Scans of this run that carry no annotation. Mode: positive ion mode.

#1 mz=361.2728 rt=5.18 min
strong (>30%): 361.273
medium (5-30%): 359.283
weak (<5%): 122.030 125.102 171.017 271.049 277.045 303.215 313.097 358.283

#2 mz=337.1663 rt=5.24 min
strong (>30%): 170.992 185.012 199.001 213.042 337.168
medium (5-30%): 167.038 189.004 191.001 225.039 335.151

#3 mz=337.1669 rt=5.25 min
strong (>30%): 337.169
medium (5-30%): 170.996 189.008 199.026 211.027 225.043 229.039 239.057 253.074 335.156

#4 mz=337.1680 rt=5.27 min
strong (>30%): 174.990 189.002 225.042 335.150 337.172
medium (5-30%): 170.998 199.021 226.042 239.059 253.077

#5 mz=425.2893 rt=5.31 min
strong (>30%): 125.099 315.154 352.682 361.314 369.320 378.346 389.320 391.354 423.222 423.331

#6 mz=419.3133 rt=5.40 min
strong (>30%): 417.330 419.313
medium (5-30%): 135.119 175.153 209.155 233.242 258.086 352.815 360.194 363.288

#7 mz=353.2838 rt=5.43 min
strong (>30%): 83.089 123.121 177.004 313.164 313.298 331.175 331.305 337.261 351.196 351.248

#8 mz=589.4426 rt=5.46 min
strong (>30%): 587.430 587.549 589.441
medium (5-30%): 279.234 337.235 362.235 586.417
weak (<5%): 185.114 235.207 339.248

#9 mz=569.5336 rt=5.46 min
strong (>30%): 569.533
medium (5-30%): 141.091 310.316 391.354 407.321 549.455 551.520 566.441 567.392 567.429

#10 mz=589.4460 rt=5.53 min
strong (>30%): 587.551 589.446
medium (5-30%): 279.231 337.235 339.256 557.463 575.460 586.413 587.429
weak (<5%): 403.354

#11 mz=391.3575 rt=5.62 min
strong (>30%): 391.361
medium (5-30%): 92.038 121.102 133.085 166.959 187.980 235.242 267.738 275.232 389.308

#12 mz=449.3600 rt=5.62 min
strong (>30%): 449.364
medium (5-30%): 137.135 273.185 293.155 347.184 415.350 429.329 433.372 438.822 447.348

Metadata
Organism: Homo sapiens
Instrument: maXis
Preparation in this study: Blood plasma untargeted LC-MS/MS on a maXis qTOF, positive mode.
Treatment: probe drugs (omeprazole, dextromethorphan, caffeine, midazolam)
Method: LC-MS/MS positive mode maXis
Time: 000 min after dosing
Clinical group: before antibiotics
Material: blood plasma
Project: INN - Drug Metabolism Blood
Repository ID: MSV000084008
